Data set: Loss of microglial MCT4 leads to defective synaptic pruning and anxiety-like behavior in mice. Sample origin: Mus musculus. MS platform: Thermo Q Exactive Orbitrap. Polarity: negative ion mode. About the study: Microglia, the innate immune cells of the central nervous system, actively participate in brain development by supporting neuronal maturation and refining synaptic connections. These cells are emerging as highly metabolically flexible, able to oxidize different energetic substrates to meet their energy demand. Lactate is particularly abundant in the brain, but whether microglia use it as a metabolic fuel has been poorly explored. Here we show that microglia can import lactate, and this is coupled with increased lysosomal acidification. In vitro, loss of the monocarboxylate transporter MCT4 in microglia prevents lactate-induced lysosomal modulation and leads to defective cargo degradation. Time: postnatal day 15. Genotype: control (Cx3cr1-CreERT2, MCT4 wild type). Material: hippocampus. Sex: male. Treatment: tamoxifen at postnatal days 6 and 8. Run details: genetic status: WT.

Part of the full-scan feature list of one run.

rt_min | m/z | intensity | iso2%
0.48 | 99.990 | 1.2e4 | -
0.48 | 172.885 | 8.8e3 | -
0.48 | 199.918 | 5.0e3 | -
0.48 | 222.914 | 4.2e3 | -
0.48 | 192.948 | 3.6e3 | -
0.48 | 232.869 | 3.2e3 | -
0.48 | 174.954 | 8.7e4 | -
0.48 | 84.989 | 8.3e4 | -
0.48 | 90.970 | 6.0e4 | -
0.48 | 168.947 | 3.3e4 | -
0.48 | 196.943 | 2.5e4 | -
0.48 | 238.954 | 2.2e4 | -
0.48 | 210.958 | 1.8e4 | -
0.48 | 224.938 | 1.8e4 | -
0.48 | 270.975 | 1.0e4 | -
0.48 | 256.959 | 6.0e3 | -
0.48 | 158.977 | 5.2e3 | -
0.48 | 164.938 | 4.8e3 | -
0.48 | 184.937 | 4.5e3 | -
0.48 | 130.982 | 4.2e3 | -
0.48 | 190.929 | 4.1e3 | -
0.48 | 186.953 | 3.8e3 | -
0.48 | 150.953 | 3.8e3 | -
0.48 | 152.938 | 3.2e3 | -
0.48 | 75.018 | 3.0e3 | -
0.49 | 96.968 | 8.7e4 | -
0.49 | 132.980 | 7.0e4 | -
0.49 | 118.965 | 6.3e4 | -
0.49 | 172.993 | 1.3e4 | -
0.49 | 252.969 | 1.3e4 | -
0.49 | 222.976 | 9.5e3 | -
0.49 | 206.979 | 7.3e3 | -
0.49 | 187.071 | 3.5e3 | -
0.50 | 201.025 | 2.8e4 | -
0.50 | 299.006 | 3.8e3 | -
0.51 | 216.051 | 8.4e4 | -
0.51 | 342.044 | 6.6e4 | -
0.51 | 370.056 | 4.6e4 | -
0.51 | 201.561 | 3.7e4 | -
0.51 | 240.051 | 3.0e4 | -
0.51 | 607.173 | 3.0e4 | -
0.51 | 172.060 | 2.2e4 | -
0.51 | 128.526 | 2.1e4 | -
0.51 | 271.057 | 1.5e4 | -
0.52 | 229.998 | 5.8e4 | -
0.52 | 200.055 | 4.7e4 | -
0.52 | 289.067 | 4.5e4 | -
0.52 | 401.050 | 3.1e4 | -
0.52 | 175.997 | 3.0e4 | -
0.52 | 353.004 | 2.7e4 | -
0.52 | 244.046 | 2.7e4 | -
0.52 | 404.130 | 2.6e4 | -
0.52 | 129.042 | 1.5e4 | -
0.52 | 121.518 | 1.4e4 | -
0.52 | 108.036 | 1.1e4 | -
0.52 | 153.523 | 1.1e4 | -
0.52 | 478.131 | 5.1e4 | -
0.52 | 500.113 | 4.5e4 | -
0.52 | 276.963 | 4.1e4 | -
0.52 | 462.066 | 3.9e4 | -
0.52 | 376.042 | 2.7e4 | -
0.52 | 159.984 | 2.4e4 | -
0.52 | 587.028 | 2.2e4 | -
0.52 | 306.056 | 1.9e4 | -
0.52 | 130.533 | 1.3e4 | -
0.53 | 176.526 | 9.3e4 | -
0.53 | 112.039 | 9.1e4 | -
0.53 | 330.044 | 9.0e4 | -
0.53 | 242.027 | 8.4e4 | -
0.53 | 349.088 | 8.3e4 | -
0.53 | 282.521 | 8.0e4 | -
0.53 | 281.045 | 6.1e4 | -
0.53 | 479.108 | 6.1e4 | -
0.53 | 247.057 | 6.1e4 | -
0.53 | 405.008 | 5.7e4 | -
0.53 | 406.006 | 5.7e4 | -
0.53 | 336.050 | 5.6e4 | -
0.53 | 289.981 | 5.4e4 | -
0.53 | 256.043 | 4.9e4 | -
0.53 | 67.343 | 4.2e4 | -
0.53 | 184.985 | 3.9e4 | -
0.53 | 628.055 | 3.8e4 | -
0.53 | 302.099 | 3.6e4 | -
0.53 | 231.062 | 3.6e4 | -
0.53 | 293.990 | 3.6e4 | -
0.53 | 210.028 | 3.0e4 | -
0.53 | 536.068 | 2.9e4 | -
0.53 | 243.062 | 2.7e4 | -
0.53 | 346.009 | 2.6e4 | -
0.53 | 435.118 | 2.5e4 | -
0.53 | 535.036 | 2.3e4 | -
0.53 | 99.044 | 2.2e4 | -
0.53 | 313.066 | 2.1e4 | -
0.53 | 249.952 | 2.0e4 | -
0.53 | 318.094 | 1.9e4 | -
0.53 | 232.939 | 9.2e4 | -
0.53 | 421.987 | 7.5e4 | -
0.53 | 317.098 | 6.6e4 | -
0.53 | 268.916 | 5.6e4 | -
0.53 | 306.066 | 5.6e4 | -
0.53 | 456.052 | 5.5e4 | -
0.53 | 290.979 | 4.7e4 | -
0.53 | 145.049 | 4.2e4 | -
0.53 | 333.028 | 3.5e4 | -
0.53 | 333.527 | 3.1e4 | -
0.53 | 402.994 | 3.1e4 | -
0.53 | 236.023 | 3.0e4 | -
0.53 | 588.074 | 3.0e4 | -
0.53 | 98.954 | 2.8e4 | -
0.53 | 563.112 | 2.7e4 | -
0.53 | 137.039 | 2.7e4 | -
0.53 | 604.069 | 2.6e4 | -
0.53 | 131.034 | 2.5e4 | -
0.53 | 352.045 | 2.3e4 | -
0.53 | 230.982 | 2.2e4 | -
0.53 | 204.050 | 2.1e4 | -
0.53 | 409.017 | 2.0e4 | -
0.53 | 309.039 | 2.0e4 | -
0.53 | 337.034 | 1.2e4 | -
0.53 | 144.065 | 1.1e4 | -
0.53 | 118.942 | 9.3e3 | -
0.54 | 246.939 | 8.9e4 | -
0.54 | 308.955 | 6.8e4 | -
0.54 | 519.051 | 5.3e4 | -
0.54 | 202.949 | 4.5e4 | -
0.54 | 248.934 | 4.0e4 | -
0.54 | 243.027 | 3.8e4 | -
0.54 | 358.947 | 2.0e4 | -
0.54 | 204.998 | 1.8e4 | -
0.55 | 307.958 | 5.1e4 | -
0.55 | 257.006 | 3.0e4 | -
0.55 | 583.058 | 2.4e4 | -
0.55 | 103.002 | 7.8e4 | -
0.55 | 671.075 | 7.8e4 | -
0.55 | 387.009 | 7.7e4 | -
0.55 | 254.958 | 7.3e4 | -
0.55 | 87.007 | 7.3e4 | -
0.55 | 577.058 | 5.9e4 | -
0.55 | 230.990 | 5.7e4 | -
0.55 | 198.917 | 5.1e4 | -
0.55 | 369.021 | 5.1e4 | -
0.55 | 369.994 | 4.9e4 | -
0.55 | 199.000 | 4.9e4 | -
0.55 | 197.894 | 4.8e4 | -
0.55 | 386.033 | 4.2e4 | -
0.55 | 709.120 | 3.9e4 | -
0.55 | 459.031 | 3.7e4 | -
0.55 | 213.907 | 3.4e4 | -
0.55 | 154.974 | 3.4e4 | -
0.55 | 417.020 | 3.3e4 | -
0.55 | 517.036 | 3.3e4 | -
0.55 | 167.521 | 2.6e4 | -
0.55 | 178.883 | 2.3e4 | -
0.55 | 338.988 | 2.0e4 | -
0.56 | 196.950 | 8.1e4 | -
0.56 | 111.007 | 7.9e4 | -
0.56 | 558.003 | 7.7e4 | -
0.56 | 424.965 | 6.5e4 | -
0.56 | 466.998 | 6.3e4 | -
0.56 | 371.014 | 5.6e4 | -
0.56 | 564.975 | 5.4e4 | -
0.56 | 85.028 | 5.2e4 | -
0.56 | 226.995 | 4.7e4 | -
0.56 | 142.974 | 2.9e4 | -
0.56 | 306.939 | 2.8e4 | -
0.56 | 290.099 | 2.8e4 | -
0.56 | 86.760 | 2.2e4 | -
0.56 | 189.051 | 9.7e4 | -
0.56 | 363.981 | 7.9e4 | -
0.56 | 341.999 | 7.5e4 | -
0.56 | 138.979 | 6.2e4 | -
0.56 | 248.968 | 6.1e4 | -
0.56 | 258.038 | 5.5e4 | -
0.56 | 379.946 | 4.8e4 | -
0.56 | 275.124 | 4.3e4 | -
0.56 | 547.120 | 2.8e4 | -
0.56 | 246.073 | 2.7e4 | -
0.56 | 219.061 | 2.5e4 | -
0.57 | 274.104 | 9.2e4 | -
0.57 | 253.049 | 8.1e4 | -
0.57 | 251.988 | 7.5e4 | -
0.57 | 233.077 | 6.6e4 | -
0.57 | 301.065 | 6.1e4 | -
0.57 | 289.115 | 6.0e4 | -
0.57 | 560.139 | 5.8e4 | -
0.57 | 429.021 | 5.3e4 | -
0.57 | 203.066 | 4.9e4 | -
0.57 | 105.018 | 4.2e4 | -
0.57 | 315.081 | 4.1e4 | -
0.57 | 656.144 | 3.8e4 | -
0.57 | 363.034 | 3.5e4 | -
0.57 | 331.045 | 3.4e4 | -
0.57 | 124.006 | 3.1e4 | -
0.57 | 221.966 | 2.9e4 | -
0.57 | 150.888 | 2.5e4 | -
0.57 | 165.039 | 9.7e4 | -
0.57 | 279.566 | 9.6e4 | -
0.57 | 333.059 | 9.3e4 | -
0.57 | 530.105 | 9.3e4 | -
0.57 | 321.087 | 9.0e4 | -
